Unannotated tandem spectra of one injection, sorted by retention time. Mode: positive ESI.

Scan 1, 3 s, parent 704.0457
644.011	100
645.011	15
602.034	8
582.018	6
603.024	4
622.041	4

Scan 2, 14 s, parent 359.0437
269.049	100
359.043	55
301.039	43
199.991	35
204.024	28
255.033	27
132.003	22
146.019	15
257.049	13
270.050	11
243.032	10
189.062	9
315.054	8
287.059	8
226.005	7
175.045	7
126.974	5
271.058	5

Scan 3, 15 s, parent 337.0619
337.061	100
204.024	64
279.056	62
132.003	47
203.076	35
146.019	32
178.008	25
175.046	21
233.051	21
261.047	19
221.052	13
138.054	10
217.055	9
160.034	8
221.019	8
189.062	8
221.087	7
280.059	7

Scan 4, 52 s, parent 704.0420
644.009	100
645.010	17
602.023	8

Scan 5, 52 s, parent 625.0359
622.029	100
623.031	19
540.006	12
477.989	4
558.017	4
393.972	3
475.993	3
455.988	2

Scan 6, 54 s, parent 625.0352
622.029	100
623.032	19
540.006	12
477.989	4
558.017	4
475.994	3
393.970	3
455.989	2

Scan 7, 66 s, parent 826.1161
622.029	100
188.071	31
623.033	15
205.097	13
189.074	5
146.061	3
624.037	3
540.008	2

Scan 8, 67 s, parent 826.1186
622.029	100
188.070	35
623.032	13
205.098	13
189.073	4
624.036	3
206.100	2
146.060	2

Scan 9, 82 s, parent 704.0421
644.011	100
645.017	17
602.021	6
622.025	5

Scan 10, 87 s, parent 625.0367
622.029	100
623.031	18
540.006	13
477.989	4
558.018	4
393.971	3
475.994	3
455.987	2

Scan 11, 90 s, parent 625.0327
622.029	100
623.032	20
540.007	12
477.989	5
558.017	4
475.993	3
393.971	3

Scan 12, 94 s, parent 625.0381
622.029	100
623.032	19
540.007	12
477.990	4
558.016	4
475.995	3
393.971	2
455.988	2

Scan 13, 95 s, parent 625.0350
622.029	100
623.031	19
540.006	11
477.990	4
558.017	4
475.994	3
393.971	3
455.989	2

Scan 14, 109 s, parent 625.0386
622.029	100
623.032	19
540.006	11
477.990	4
558.017	4
393.971	3
475.995	2
455.988	2

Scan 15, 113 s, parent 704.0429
644.010	100
645.009	19
602.019	12
84.081	5
685.978	4

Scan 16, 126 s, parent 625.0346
622.029	100
623.032	19
540.006	12
477.990	4
558.017	4
475.995	3
393.971	2
455.986	2

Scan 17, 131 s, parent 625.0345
622.029	100
623.032	20
540.006	13
477.989	4
558.017	4
393.972	3
475.995	3
455.988	3

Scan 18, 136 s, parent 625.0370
622.029	100
623.032	19
540.006	12
477.989	4
558.017	4
475.994	3
393.971	2
455.987	2

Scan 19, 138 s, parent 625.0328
622.029	100
623.032	19
540.006	12
477.989	4
558.017	4
393.970	3
475.993	2
455.987	2

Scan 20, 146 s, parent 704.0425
644.009	100
645.011	17
602.038	7
643.924	4

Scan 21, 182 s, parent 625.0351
622.028	100
623.031	18
540.006	11
477.990	4
558.017	4
393.970	2
475.994	2
455.988	2

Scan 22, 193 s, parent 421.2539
290.161	100
110.071	98
251.150	87
223.155	85
308.172	46
178.134	36
136.076	22
138.067	16
393.260	13
291.160	11
262.165	10
252.152	9
224.156	6
111.074	6
309.173	6
206.129	5
234.121	5
119.047	5

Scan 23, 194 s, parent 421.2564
110.071	100
290.162	74
251.150	72
223.156	64
308.172	37
178.134	29
291.162	13
138.065	12
224.157	9
393.262	8
252.152	8
111.074	6
206.129	5
262.167	5
136.075	5
233.142	4
309.172	4
86.098	4

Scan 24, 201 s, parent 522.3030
235.155	100
122.071	73
320.173	72
263.150	71
522.298	69
95.060	49
405.261	41
433.255	25
150.068	24
218.129	20
321.175	19
236.156	14
294.182	14
264.152	12
203.140	12
246.124	12
406.268	11
171.114	10

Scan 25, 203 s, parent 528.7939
364.214	100
528.791	62
187.144	45
364.715	32
251.165	19
175.118	12
199.106	11
355.704	10
112.088	9
366.177	7
484.299	7
158.092	7
345.229	7
215.139	6
356.206	5
143.117	5
232.139	5
101.071	5

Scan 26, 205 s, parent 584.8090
452.239	100
500.764	82
452.740	62
501.268	60
169.097	45
141.102	34
126.054	26
183.150	22
70.066	22
195.115	22
558.014	20
98.060	20
211.143	18
453.241	17
403.714	16
175.119	15
266.152	12
167.116	11

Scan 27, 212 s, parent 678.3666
173.129	100
642.357	47
201.123	44
258.145	18
643.362	15
175.120	11
327.165	11
440.249	10
174.131	9
345.175	8
240.136	8
304.162	7
86.097	6
101.072	6
625.333	6
257.123	5
412.251	5
339.203	5

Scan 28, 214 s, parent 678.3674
173.129	100
642.358	41
201.123	36
258.145	19
175.120	17
643.359	16
339.205	12
174.133	11
327.165	11
422.238	9
226.118	8
329.183	8
240.132	8
101.070	7
257.122	7
244.128	6
186.087	6
345.181	5

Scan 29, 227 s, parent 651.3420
554.299	100
554.799	68
182.082	63
136.075	40
239.101	31
555.300	25
540.300	23
165.055	22
540.798	16
402.217	16
193.096	15
145.060	12
202.081	11
70.065	11
353.147	10
622.031	9
651.351	9
602.830	9

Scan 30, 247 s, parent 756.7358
173.128	100
201.123	46
434.207	23
258.146	13
174.132	11
440.255	11
269.124	10
240.132	8
329.185	8
101.070	7
202.124	7
422.239	7
226.125	7
259.149	7
622.020	6
86.095	6
183.148	6
84.043	5

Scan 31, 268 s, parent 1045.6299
1045.630	100
798.350	9
263.108	8
350.141	6
439.257	6
623.341	6
799.362	5
440.252	5
169.140	5
381.203	5
333.060	5
785.380	4
526.292	4
819.489	4
644.006	4
227.178	4
820.463	3

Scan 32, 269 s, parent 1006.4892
1006.489	100
263.139	57
808.879	55
809.381	50
395.228	28
732.343	28
809.883	25
731.839	23
464.217	20
86.095	19
367.236	16
110.071	15
155.083	15
563.283	14
732.841	12
810.376	11
549.298	10
400.198	10

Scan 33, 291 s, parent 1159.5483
376.190	100
1159.550	88
911.433	51
463.222	32
912.442	24
784.363	19
377.191	18
421.220	17
913.426	17
536.249	15
610.294	13
155.080	12
449.217	10
697.327	9
465.220	9
537.263	8
274.154	8
464.230	7

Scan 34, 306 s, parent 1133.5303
1009.477	100
1008.971	93
1009.972	69
221.128	50
302.150	50
1133.532	42
249.124	24
449.225	23
536.246	22
421.222	18
679.324	18
784.360	18
120.079	17
1010.469	17
155.081	16
1010.977	15
492.244	13
319.179	12

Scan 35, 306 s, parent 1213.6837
1213.682	100
169.137	11
819.468	10
310.209	9
381.217	7
395.229	7
623.355	7
510.265	6
439.254	6
591.344	5
492.286	4
440.260	4
411.259	4
1110.310	3
731.889	3

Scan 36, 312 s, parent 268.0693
127.035	100
128.038	7
227.034	4
149.014	4

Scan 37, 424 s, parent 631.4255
335.190	100
353.200	75
317.179	35
336.194	21
354.204	17
318.183	6
371.209	4
595.400	4
355.206	2

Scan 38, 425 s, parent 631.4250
335.190	100
353.201	76
317.179	41
336.194	20
354.204	17
318.183	8
595.401	4
371.209	3
337.196	3
355.208	2
337.236	2

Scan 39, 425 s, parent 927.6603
335.190	100
353.201	83
595.404	57
317.179	34
631.424	24
613.412	23
596.406	18
336.193	17
354.204	15
371.211	14
614.419	10
341.207	8
632.427	7
318.182	5
372.216	3
597.407	3
337.198	2
355.204	2

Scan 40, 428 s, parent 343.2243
326.247	100
327.251	76
341.180	64
303.232	63
120.081	55
117.068	48
133.101	38
77.007	38
192.100	37
179.090	35
187.110	32
135.085	30
146.094	30
169.098	28
162.095	28

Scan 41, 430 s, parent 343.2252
174.092	100
326.247	98
192.102	95
120.080	85
146.097	73
180.101	59
119.088	58
341.180	56
117.069	55
298.252	52
131.084	46
132.081	46
162.086	39
143.084	37
133.100	37
95.087	34
148.078	34
147.104	34

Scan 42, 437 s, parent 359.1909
341.179	100
359.190	64
342.181	26
247.066	9
183.032	7
201.043	7
110.973	6
128.986	6
189.024	5
265.078	5
229.055	4
187.119	4
165.022	4
244.059	4
159.117	4
97.967	4
207.062	4
196.041	4

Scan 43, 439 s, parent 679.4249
359.191	100
341.180	54
377.198	29
360.195	25
342.182	20
365.179	7
357.159	5
339.190	5
337.232	4
378.210	4
343.231	3
361.234	3
365.138	3
344.223	3
351.189	3

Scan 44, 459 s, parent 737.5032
737.503	100
391.220	3
644.007	3

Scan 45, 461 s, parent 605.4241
605.424	100
342.308	1

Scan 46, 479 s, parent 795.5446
795.544	100
795.452	3

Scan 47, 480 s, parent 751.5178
751.518	100
437.206	2

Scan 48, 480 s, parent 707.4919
707.490	100
644.009	2

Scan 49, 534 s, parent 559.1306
559.130	100
223.060	7
225.060	5
287.008	3
358.072	3
301.056	2
357.066	2

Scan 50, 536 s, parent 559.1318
559.131	100
357.069	6
223.062	5
355.074	4
224.066	4
225.062	3
299.058	3
80.950	2
300.061	2
287.010	2
226.051	2
358.067	2
356.079	2
301.059	2
371.097	2
73.047	2
227.041	2
207.033	2

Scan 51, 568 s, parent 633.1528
633.147	100
355.067	14
356.073	12
357.066	9
301.063	8
184.888	7
287.011	7
359.027	5
223.064	4
224.061	4
358.073	4
242.848	4

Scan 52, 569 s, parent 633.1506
633.151	100
357.070	11
355.071	10
223.064	8
356.070	5
285.011	4
299.062	4
301.062	3
359.027	3
371.097	3
287.008	3
225.047	3
361.030	3
73.048	3
358.065	3
224.066	2
282.050	2
283.056	2

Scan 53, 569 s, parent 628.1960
355.070	100
299.063	45
223.064	40
356.069	37
285.011	26
225.044	25
359.029	19
357.066	19
266.998	16
371.101	15
281.052	14
224.068	12
300.064	10
286.013	9
297.084	7
372.101	7
301.063	7
341.017	6

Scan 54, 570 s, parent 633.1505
633.150	100
357.068	14
355.067	7
301.061	6
356.072	6
223.066	6
299.062	5
358.068	4
287.010	4
285.010	4
167.055	3
373.096	3
300.063	3
149.047	3
225.060	3
224.065	2
286.011	2
283.049	2

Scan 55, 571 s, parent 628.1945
355.070	100
223.063	55
299.062	44
285.011	33
356.071	32
225.043	27
357.069	19
371.100	16
266.998	15
281.051	15
359.028	14
224.065	10
149.045	9
73.047	9
429.091	8
300.065	8
167.054	8
360.030	7

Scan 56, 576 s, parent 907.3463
907.350	100
283.021	2
886.399	1
887.376	1

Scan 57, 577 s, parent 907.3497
907.349	100
886.376	1
515.198	1
887.380	1
283.008	1

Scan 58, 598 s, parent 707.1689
707.168	100
356.070	8
355.070	7
357.072	6
361.032	6
223.064	5
359.033	5
301.059	3
373.098	3
286.010	3
299.060	3
360.033	3
73.047	2
300.063	2
358.069	2
371.104	2
374.099	2
167.052	2

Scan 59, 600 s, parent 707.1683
707.168	100
357.069	11
355.069	8
356.072	5
299.060	4
223.064	3
361.026	3
360.029	3
359.029	3
301.060	3
431.089	3
373.096	2
300.062	2
287.007	2
358.070	2
226.045	2
225.063	2
341.012	2

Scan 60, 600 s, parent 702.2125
355.070	100
299.063	50
223.064	42
359.028	38
356.070	36
371.103	29
285.010	29
429.089	21
357.067	19
225.043	18
341.020	13
430.092	11
286.012	11
281.050	11
266.998	10
300.063	10
360.028	10
297.081	9

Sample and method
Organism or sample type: Homo sapiens
Mass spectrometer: maXis
This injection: material: blood plasma; mdd onset: Before HIV; clinical group: HIV+, Lifetime MDD
Project: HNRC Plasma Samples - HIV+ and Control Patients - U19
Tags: U19, HIV, Depression, Human, Plasma, HNRC
